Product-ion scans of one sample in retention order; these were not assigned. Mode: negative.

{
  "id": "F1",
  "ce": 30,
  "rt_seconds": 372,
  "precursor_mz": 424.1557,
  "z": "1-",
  "mzs": [84.938, 95.939, 99.926, 100.933, 116.847, 116.856, 116.928, 121.988, 144.923, 258.140, 289.938, 343.136, 361.146, 379.158],
  "intensities": [7, 6, 77, 100, 6, 6, 23, 7, 16, 6, 7, 8, 7, 34]
}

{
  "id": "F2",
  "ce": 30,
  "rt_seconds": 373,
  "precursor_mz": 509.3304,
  "mzs": [79.975, 96.960, 147.819, 174.956, 234.746, 304.915, 509.331],
  "intensities": [1, 4, 1, 4, 1, 2, 100]
}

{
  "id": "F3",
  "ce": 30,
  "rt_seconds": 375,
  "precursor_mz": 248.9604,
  "mzs": [112.985],
  "intensities": [100]
}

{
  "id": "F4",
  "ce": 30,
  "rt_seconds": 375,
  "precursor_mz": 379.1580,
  "mzs": [84.938, 99.926, 100.934, 116.928, 146.961, 174.956, 317.158, 335.169, 379.158],
  "intensities": [7, 11, 10, 27, 24, 100, 5, 4, 10]
}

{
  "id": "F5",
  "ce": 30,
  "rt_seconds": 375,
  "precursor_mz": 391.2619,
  "mzs": [92.067, 102.956, 112.985, 186.929, 186.939, 238.134, 254.927],
  "intensities": [25, 60, 28, 96, 100, 21, 60]
}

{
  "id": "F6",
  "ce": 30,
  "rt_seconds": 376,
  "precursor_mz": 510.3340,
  "mzs": [92.890, 376.295, 405.290, 510.334],
  "intensities": [4, 4, 4, 100]
}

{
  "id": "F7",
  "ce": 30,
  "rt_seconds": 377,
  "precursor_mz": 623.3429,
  "mzs": [78.959, 101.889, 151.040, 295.123, 350.844, 357.090, 367.983, 623.350],
  "intensities": [27, 24, 58, 29, 60, 100, 28, 29]
}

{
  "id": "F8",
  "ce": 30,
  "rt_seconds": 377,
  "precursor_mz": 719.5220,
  "mzs": [127.051, 181.812, 203.175, 223.791, 233.222, 272.025, 488.814, 544.056, 610.301, 703.456, 719.522],
  "intensities": [20, 16, 14, 18, 16, 18, 17, 14, 16, 17, 100]
}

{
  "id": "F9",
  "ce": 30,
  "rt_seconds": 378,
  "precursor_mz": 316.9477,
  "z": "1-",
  "mzs": [112.985],
  "intensities": [100]
}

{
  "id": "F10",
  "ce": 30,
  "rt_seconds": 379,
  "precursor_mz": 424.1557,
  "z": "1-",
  "mzs": [99.098, 99.926, 100.933, 116.928, 125.087, 144.923, 185.023, 271.306, 317.158, 362.989, 379.159, 382.126, 400.653, 421.284],
  "intensities": [6, 79, 100, 18, 6, 20, 7, 8, 9, 7, 41, 8, 7, 7]
}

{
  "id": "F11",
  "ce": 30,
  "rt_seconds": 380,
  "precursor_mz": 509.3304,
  "mzs": [96.960, 149.046, 174.956, 224.172, 274.833, 304.914, 315.379, 463.299, 509.330],
  "intensities": [4, 2, 5, 2, 2, 5, 2, 2, 100]
}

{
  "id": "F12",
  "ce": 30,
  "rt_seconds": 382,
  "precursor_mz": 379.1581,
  "mzs": [99.925, 100.933, 116.928, 146.961, 174.956, 379.160],
  "intensities": [7, 5, 18, 22, 100, 6]
}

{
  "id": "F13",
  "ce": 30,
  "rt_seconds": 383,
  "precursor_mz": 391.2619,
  "mzs": [78.056, 102.957, 148.831, 186.939, 254.928, 266.990, 306.157],
  "intensities": [14, 47, 89, 100, 28, 21, 20]
}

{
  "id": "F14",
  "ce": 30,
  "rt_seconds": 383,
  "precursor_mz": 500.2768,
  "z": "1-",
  "mzs": [79.957, 283.264, 284.268, 420.319, 500.277],
  "intensities": [3, 21, 40, 2, 100]
}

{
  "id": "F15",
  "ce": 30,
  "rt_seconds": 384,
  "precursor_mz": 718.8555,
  "mzs": [78.019, 148.814, 148.821, 148.828, 148.836, 148.844, 148.851, 148.858, 148.865, 148.879, 174.956, 242.944, 310.931, 379.651],
  "intensities": [11, 19, 26, 36, 42, 23, 20, 12, 13, 11, 55, 100, 23, 10]
}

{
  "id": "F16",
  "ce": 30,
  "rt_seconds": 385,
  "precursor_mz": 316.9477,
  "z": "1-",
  "mzs": [112.985],
  "intensities": [100]
}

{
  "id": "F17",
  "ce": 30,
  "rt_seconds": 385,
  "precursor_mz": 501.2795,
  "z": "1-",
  "mzs": [81.953, 92.928, 102.956, 228.903, 283.264, 284.268, 285.271, 501.275],
  "intensities": [2, 2, 2, 2, 46, 16, 17, 100]
}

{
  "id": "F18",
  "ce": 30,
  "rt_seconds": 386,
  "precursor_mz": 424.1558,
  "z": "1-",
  "mzs": [96.948, 97.964, 99.926, 100.934, 116.928, 144.923, 156.056, 168.839, 317.158, 331.747, 379.158],
  "intensities": [10, 11, 56, 100, 26, 23, 9, 10, 10, 11, 33]
}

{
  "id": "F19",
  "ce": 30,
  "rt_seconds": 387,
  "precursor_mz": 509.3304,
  "mzs": [96.960, 112.985, 138.083, 174.956, 297.854, 304.913, 509.331],
  "intensities": [6, 3, 2, 8, 3, 3, 100]
}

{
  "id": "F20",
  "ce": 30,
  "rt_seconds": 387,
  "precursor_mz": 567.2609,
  "mzs": [158.977, 226.965, 283.264, 499.273, 499.315],
  "intensities": [5, 12, 13, 100, 5]
}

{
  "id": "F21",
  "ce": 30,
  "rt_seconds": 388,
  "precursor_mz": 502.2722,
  "mzs": [133.005, 166.939, 243.822, 283.264, 284.268, 285.272, 286.274, 310.911, 434.441, 472.432, 492.830, 502.275],
  "intensities": [5, 4, 4, 20, 37, 5, 6, 4, 4, 4, 4, 100]
}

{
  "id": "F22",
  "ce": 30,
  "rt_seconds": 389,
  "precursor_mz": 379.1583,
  "mzs": [100.933, 116.929, 146.961, 174.956, 379.159],
  "intensities": [4, 17, 25, 100, 6]
}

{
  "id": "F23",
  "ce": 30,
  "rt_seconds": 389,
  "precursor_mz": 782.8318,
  "mzs": [88.879, 93.053, 102.957, 134.918, 170.944, 171.208, 238.932, 245.921, 263.255, 306.919, 416.368, 448.203, 780.417],
  "intensities": [29, 33, 61, 31, 41, 28, 100, 28, 30, 62, 29, 26, 30]
}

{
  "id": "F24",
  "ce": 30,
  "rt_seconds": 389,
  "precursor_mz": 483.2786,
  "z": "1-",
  "mzs": [86.947, 98.943, 127.013, 150.194, 216.098, 271.217, 283.264, 307.173, 483.279],
  "intensities": [3, 3, 3, 3, 3, 3, 25, 3, 100]
}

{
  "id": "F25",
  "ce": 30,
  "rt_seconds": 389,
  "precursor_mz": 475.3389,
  "mzs": [76.544, 96.960, 111.480, 158.855, 173.485, 193.559, 197.545, 283.264, 361.641],
  "intensities": [14, 14, 14, 15, 100, 16, 16, 36, 18]
}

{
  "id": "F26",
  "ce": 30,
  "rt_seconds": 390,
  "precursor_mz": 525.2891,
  "mzs": [79.957, 309.280, 525.289],
  "intensities": [3, 47, 100]
}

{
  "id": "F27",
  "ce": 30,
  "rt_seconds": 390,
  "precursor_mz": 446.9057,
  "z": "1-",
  "mzs": [146.961, 174.956, 242.943],
  "intensities": [5, 100, 10]
}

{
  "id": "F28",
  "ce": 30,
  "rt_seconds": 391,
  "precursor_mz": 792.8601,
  "mzs": [85.966, 95.079, 112.985, 180.973, 210.954, 248.960, 315.163, 316.948, 370.175, 521.257, 630.181, 635.230, 680.992, 718.211],
  "intensities": [16, 14, 61, 52, 15, 100, 18, 49, 17, 18, 16, 16, 20, 17]
}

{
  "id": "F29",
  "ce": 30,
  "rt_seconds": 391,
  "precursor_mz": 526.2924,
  "mzs": [79.957, 104.103, 281.783, 309.280, 310.283, 358.276, 526.293],
  "intensities": [4, 3, 3, 14, 42, 3, 100]
}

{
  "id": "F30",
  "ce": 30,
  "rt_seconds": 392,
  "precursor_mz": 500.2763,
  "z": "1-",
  "mzs": [79.957, 283.264, 284.268, 420.320, 500.277],
  "intensities": [3, 21, 39, 2, 100]
}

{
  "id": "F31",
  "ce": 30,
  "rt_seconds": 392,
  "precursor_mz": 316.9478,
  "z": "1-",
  "mzs": [112.985],
  "intensities": [100]
}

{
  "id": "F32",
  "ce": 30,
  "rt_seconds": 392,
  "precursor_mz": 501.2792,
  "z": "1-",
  "mzs": [92.928, 102.956, 228.903, 283.264, 284.267, 285.271, 501.275],
  "intensities": [4, 5, 3, 51, 15, 15, 100]
}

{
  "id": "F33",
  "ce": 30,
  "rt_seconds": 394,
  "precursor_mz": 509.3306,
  "mzs": [92.116, 96.960, 174.956, 239.042, 286.128, 304.915, 322.102, 338.367, 387.732, 509.331],
  "intensities": [4, 4, 12, 4, 4, 6, 5, 4, 4, 100]
}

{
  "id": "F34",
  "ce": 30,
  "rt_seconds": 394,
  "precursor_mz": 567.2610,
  "mzs": [129.836, 158.978, 226.966, 256.188, 283.264, 283.893, 350.016, 499.274],
  "intensities": [5, 8, 12, 5, 12, 5, 5, 100]
}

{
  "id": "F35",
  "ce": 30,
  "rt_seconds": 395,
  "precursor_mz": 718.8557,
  "mzs": [99.095, 174.956, 177.115, 242.944, 245.193, 310.931, 366.710, 421.891, 546.987, 656.059, 706.191],
  "intensities": [7, 55, 8, 100, 9, 25, 8, 8, 9, 9, 9]
}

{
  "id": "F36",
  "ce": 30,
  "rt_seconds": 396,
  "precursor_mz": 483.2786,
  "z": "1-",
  "mzs": [122.875, 209.033, 283.264, 390.055, 483.278],
  "intensities": [5, 5, 22, 6, 100]
}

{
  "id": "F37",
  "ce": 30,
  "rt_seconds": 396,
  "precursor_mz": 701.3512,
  "mzs": [96.859, 100.933, 110.909, 157.012, 158.975, 256.065, 279.233, 421.271, 528.760, 681.803],
  "intensities": [5, 100, 5, 9, 76, 6, 8, 9, 6, 8]
}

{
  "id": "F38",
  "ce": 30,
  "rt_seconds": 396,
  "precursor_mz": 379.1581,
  "mzs": [99.925, 100.933, 116.928, 146.961, 174.956, 379.160],
  "intensities": [5, 4, 10, 20, 100, 6]
}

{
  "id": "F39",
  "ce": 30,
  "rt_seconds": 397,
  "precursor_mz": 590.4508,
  "mzs": [112.986, 148.809, 179.098, 191.137, 245.230, 332.210, 349.086, 590.451],
  "intensities": [45, 14, 14, 12, 13, 15, 14, 100]
}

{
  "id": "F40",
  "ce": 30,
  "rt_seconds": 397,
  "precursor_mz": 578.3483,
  "mzs": [82.058, 138.904, 148.018, 148.820, 148.826, 148.832, 148.839, 148.844, 148.862, 277.122, 278.126, 393.399, 455.690, 510.335],
  "intensities": [21, 18, 22, 36, 36, 100, 38, 33, 23, 64, 44, 22, 19, 33]
}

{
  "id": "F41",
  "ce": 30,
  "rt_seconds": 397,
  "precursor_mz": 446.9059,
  "mzs": [146.961, 174.956, 242.944],
  "intensities": [7, 100, 8]
}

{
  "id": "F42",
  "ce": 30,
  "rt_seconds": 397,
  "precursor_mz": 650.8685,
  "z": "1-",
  "mzs": [104.896, 129.039, 145.867, 174.956, 229.055, 242.943, 243.970, 310.931, 373.847],
  "intensities": [6, 7, 6, 100, 6, 89, 7, 17, 6]
}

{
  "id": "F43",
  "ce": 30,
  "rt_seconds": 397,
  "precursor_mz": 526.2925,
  "mzs": [75.885, 95.980, 309.281, 310.283, 354.389, 389.195, 408.970, 435.025, 526.292],
  "intensities": [4, 4, 14, 38, 4, 4, 5, 4, 100]
}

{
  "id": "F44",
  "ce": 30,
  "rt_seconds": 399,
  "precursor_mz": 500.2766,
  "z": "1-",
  "mzs": [79.957, 283.264, 284.268, 420.319, 500.277],
  "intensities": [3, 21, 40, 2, 100]
}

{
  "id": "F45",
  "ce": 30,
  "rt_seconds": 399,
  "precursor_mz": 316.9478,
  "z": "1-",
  "mzs": [112.985],
  "intensities": [100]
}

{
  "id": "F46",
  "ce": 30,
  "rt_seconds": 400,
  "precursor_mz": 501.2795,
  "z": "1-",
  "mzs": [81.953, 92.928, 102.956, 157.864, 162.184, 228.903, 244.148, 253.117, 283.264, 284.267, 285.271, 501.276],
  "intensities": [3, 7, 6, 2, 2, 4, 2, 2, 44, 16, 14, 100]
}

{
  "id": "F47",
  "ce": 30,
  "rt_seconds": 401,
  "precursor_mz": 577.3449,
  "mzs": [146.082, 174.956, 182.101, 184.213, 205.865, 222.861, 277.123, 304.913, 371.228, 408.140, 408.171, 485.276, 509.333, 552.835],
  "intensities": [10, 8, 8, 7, 7, 7, 100, 15, 9, 10, 12, 8, 11, 7]
}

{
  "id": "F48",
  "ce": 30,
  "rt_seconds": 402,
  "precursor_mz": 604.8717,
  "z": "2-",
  "mzs": [85.078, 112.986, 152.966, 173.491, 180.973, 248.960, 316.949, 759.465, 1190.525],
  "intensities": [14, 85, 13, 82, 51, 100, 22, 15, 16]
}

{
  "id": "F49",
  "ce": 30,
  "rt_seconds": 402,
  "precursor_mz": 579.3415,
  "mzs": [102.957, 112.985, 164.167, 170.944, 238.931, 250.715, 277.123, 381.134, 407.206, 466.977, 547.768],
  "intensities": [100, 26, 7, 24, 68, 7, 35, 8, 7, 8, 7]
}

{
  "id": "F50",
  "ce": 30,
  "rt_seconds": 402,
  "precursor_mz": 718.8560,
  "mzs": [76.997, 95.067, 174.956, 242.944, 310.931, 420.855, 531.697, 581.504],
  "intensities": [12, 11, 64, 100, 30, 11, 11, 12]
}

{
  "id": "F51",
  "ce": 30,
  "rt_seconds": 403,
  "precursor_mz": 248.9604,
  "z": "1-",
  "mzs": [112.985, 173.485],
  "intensities": [100, 11]
}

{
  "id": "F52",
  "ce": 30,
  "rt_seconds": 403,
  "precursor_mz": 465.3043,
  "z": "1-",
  "mzs": [96.960, 465.304],
  "intensities": [16, 100]
}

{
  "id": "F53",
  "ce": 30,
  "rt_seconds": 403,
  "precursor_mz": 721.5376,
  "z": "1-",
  "mzs": [107.890, 127.051, 145.062, 199.036, 212.174, 247.019, 279.233, 318.294, 485.966, 544.461, 600.643, 721.537],
  "intensities": [9, 25, 22, 9, 10, 9, 11, 10, 9, 10, 11, 100]
}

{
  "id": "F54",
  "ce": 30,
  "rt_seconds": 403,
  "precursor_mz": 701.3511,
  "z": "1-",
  "mzs": [100.933, 111.055, 127.941, 158.976],
  "intensities": [100, 7, 8, 55]
}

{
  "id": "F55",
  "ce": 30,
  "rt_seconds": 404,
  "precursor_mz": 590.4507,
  "mzs": [78.112, 112.985, 201.239, 228.187, 287.769, 340.900, 407.741, 572.442, 579.691, 590.450],
  "intensities": [9, 24, 14, 12, 11, 10, 12, 14, 12, 100]
}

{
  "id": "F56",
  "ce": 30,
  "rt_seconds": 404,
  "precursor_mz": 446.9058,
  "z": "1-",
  "mzs": [146.961, 174.956, 242.944],
  "intensities": [6, 100, 11]
}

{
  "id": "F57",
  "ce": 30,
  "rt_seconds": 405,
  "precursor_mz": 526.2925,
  "mzs": [95.037, 130.853, 278.694, 293.278, 309.280, 310.283, 515.965, 526.293],
  "intensities": [4, 4, 3, 4, 13, 38, 3, 100]
}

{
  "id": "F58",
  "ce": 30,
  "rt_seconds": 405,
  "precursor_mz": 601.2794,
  "mzs": [465.304, 533.292],
  "intensities": [100, 6]
}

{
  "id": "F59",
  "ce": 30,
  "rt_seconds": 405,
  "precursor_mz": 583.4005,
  "mzs": [80.876, 120.021, 143.953, 174.956, 242.944, 275.971, 280.296, 286.085, 310.931, 319.169, 390.978, 420.957, 423.094, 583.400],
  "intensities": [5, 5, 5, 100, 52, 7, 5, 38, 9, 5, 5, 6, 6, 94]
}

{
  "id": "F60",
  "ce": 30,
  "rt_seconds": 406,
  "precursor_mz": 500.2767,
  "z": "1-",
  "mzs": [79.957, 80.965, 283.264, 284.268, 311.296, 500.277],
  "intensities": [5, 2, 23, 41, 8, 100]
}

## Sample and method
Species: Helicoverpa armigera
Mass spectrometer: Thermo Fusion Tribrid Orbitrap
Sample: medium: artificial diet; material: whole larvae; treatment: artificial diet with rCanPI-7 protease inhibitor; method: negative mode; time: early response (0.5-6 h); sample source: Early
Project: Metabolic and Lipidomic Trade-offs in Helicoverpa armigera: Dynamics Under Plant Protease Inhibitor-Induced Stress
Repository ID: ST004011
